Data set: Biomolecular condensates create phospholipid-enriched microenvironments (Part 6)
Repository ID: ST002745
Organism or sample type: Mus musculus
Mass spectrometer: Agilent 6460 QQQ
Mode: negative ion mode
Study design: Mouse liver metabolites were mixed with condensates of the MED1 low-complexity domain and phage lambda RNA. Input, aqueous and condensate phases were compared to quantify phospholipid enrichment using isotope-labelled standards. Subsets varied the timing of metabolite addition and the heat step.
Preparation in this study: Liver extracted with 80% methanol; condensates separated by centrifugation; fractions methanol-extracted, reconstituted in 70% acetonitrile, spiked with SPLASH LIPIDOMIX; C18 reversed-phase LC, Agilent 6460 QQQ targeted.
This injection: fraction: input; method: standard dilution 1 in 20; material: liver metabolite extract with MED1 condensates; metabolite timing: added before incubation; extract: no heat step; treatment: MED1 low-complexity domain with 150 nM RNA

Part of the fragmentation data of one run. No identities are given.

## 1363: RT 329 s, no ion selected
{"peak_mz": [241.200],
 "y": [100]}

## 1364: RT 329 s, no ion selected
{"peak_mz": [241.000],
 "y": [100]}

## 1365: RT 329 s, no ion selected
{"peak_mz": [255.200],
 "y": [100]}

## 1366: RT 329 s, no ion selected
{"peak_mz": [255.200],
 "y": [100]}

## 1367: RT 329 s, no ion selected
{"peak_mz": [255.200],
 "y": [100]}

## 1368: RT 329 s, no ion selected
{"peak_mz": [255.200],
 "y": [100]}

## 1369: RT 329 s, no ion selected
{"peak_mz": [288.290],
 "y": [100]}

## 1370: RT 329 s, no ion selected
{"peak_mz": [241.200],
 "y": [100]}

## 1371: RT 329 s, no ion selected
{"peak_mz": [241.000],
 "y": [100]}

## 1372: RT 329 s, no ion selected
{"peak_mz": [255.200],
 "y": [100]}

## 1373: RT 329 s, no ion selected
{"peak_mz": [255.200],
 "y": [100]}

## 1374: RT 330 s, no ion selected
{"peak_mz": [255.200],
 "y": [100]}

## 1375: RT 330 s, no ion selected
{"peak_mz": [255.200],
 "y": [100]}

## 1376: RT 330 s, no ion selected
{"peak_mz": [288.290],
 "y": [100]}

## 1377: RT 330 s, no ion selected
{"peak_mz": [241.200],
 "y": [100]}

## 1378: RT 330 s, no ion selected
{"peak_mz": [241.000],
 "y": [100]}

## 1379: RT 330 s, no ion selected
{"peak_mz": [255.200],
 "y": [100]}

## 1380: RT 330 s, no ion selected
{"peak_mz": [255.200],
 "y": [100]}

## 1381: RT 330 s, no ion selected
{"peak_mz": [255.200],
 "y": [100]}

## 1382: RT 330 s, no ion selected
{"peak_mz": [255.200],
 "y": [100]}

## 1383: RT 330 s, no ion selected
{"peak_mz": [288.290],
 "y": [100]}

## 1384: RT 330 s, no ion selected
{"peak_mz": [241.200],
 "y": [100]}

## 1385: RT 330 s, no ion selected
{"peak_mz": [241.000],
 "y": [100]}

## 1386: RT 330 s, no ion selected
{"peak_mz": [255.200],
 "y": [100]}

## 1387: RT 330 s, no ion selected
{"peak_mz": [255.200],
 "y": [100]}

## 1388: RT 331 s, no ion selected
{"peak_mz": [255.200],
 "y": [100]}

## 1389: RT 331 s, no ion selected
{"peak_mz": [255.200],
 "y": [100]}

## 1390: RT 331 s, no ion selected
{"peak_mz": [288.290],
 "y": [100]}

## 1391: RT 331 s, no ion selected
{"peak_mz": [241.200],
 "y": [100]}

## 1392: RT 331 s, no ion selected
{"peak_mz": [241.000],
 "y": [100]}

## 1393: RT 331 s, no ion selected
{"peak_mz": [255.200],
 "y": [100]}

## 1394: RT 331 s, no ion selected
{"peak_mz": [255.200],
 "y": [100]}

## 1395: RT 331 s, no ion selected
{"peak_mz": [255.200],
 "y": [100]}

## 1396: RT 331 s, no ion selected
{"peak_mz": [255.200],
 "y": [100]}

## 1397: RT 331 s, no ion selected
{"peak_mz": [288.290],
 "y": [100]}

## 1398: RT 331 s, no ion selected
{"peak_mz": [241.200],
 "y": [100]}

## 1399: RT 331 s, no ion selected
{"peak_mz": [241.000],
 "y": [100]}

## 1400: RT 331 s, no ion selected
{"peak_mz": [255.200],
 "y": [100]}

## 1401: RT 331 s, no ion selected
{"peak_mz": [255.200],
 "y": [100]}

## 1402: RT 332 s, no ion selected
{"peak_mz": [255.200],
 "y": [100]}

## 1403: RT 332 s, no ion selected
{"peak_mz": [255.200],
 "y": [100]}

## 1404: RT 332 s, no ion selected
{"peak_mz": [288.290],
 "y": [100]}

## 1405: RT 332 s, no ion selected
{"peak_mz": [241.200],
 "y": [100]}

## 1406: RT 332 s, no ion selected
{"peak_mz": [241.000],
 "y": [100]}

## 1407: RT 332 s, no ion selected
{"peak_mz": [255.200],
 "y": [100]}

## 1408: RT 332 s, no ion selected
{"peak_mz": [255.200],
 "y": [100]}

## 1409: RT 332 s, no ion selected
{"peak_mz": [255.200],
 "y": [100]}

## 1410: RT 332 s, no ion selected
{"peak_mz": [255.200],
 "y": [100]}

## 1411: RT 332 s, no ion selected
{"peak_mz": [288.290],
 "y": [100]}

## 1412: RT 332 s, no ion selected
{"peak_mz": [241.200],
 "y": [100]}

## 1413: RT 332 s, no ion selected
{"peak_mz": [241.000],
 "y": [100]}

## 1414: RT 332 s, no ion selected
{"peak_mz": [255.200],
 "y": [100]}

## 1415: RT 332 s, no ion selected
{"peak_mz": [255.200],
 "y": [100]}

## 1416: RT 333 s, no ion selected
{"peak_mz": [255.200],
 "y": [100]}

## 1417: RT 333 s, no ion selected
{"peak_mz": [255.200],
 "y": [100]}

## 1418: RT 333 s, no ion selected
{"peak_mz": [288.290],
 "y": [100]}

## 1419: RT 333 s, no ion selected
{"peak_mz": [241.200],
 "y": [100]}

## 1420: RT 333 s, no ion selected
{"peak_mz": [241.000],
 "y": [100]}

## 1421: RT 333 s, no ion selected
{"peak_mz": [255.200],
 "y": [100]}

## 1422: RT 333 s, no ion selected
{"peak_mz": [255.200],
 "y": [100]}
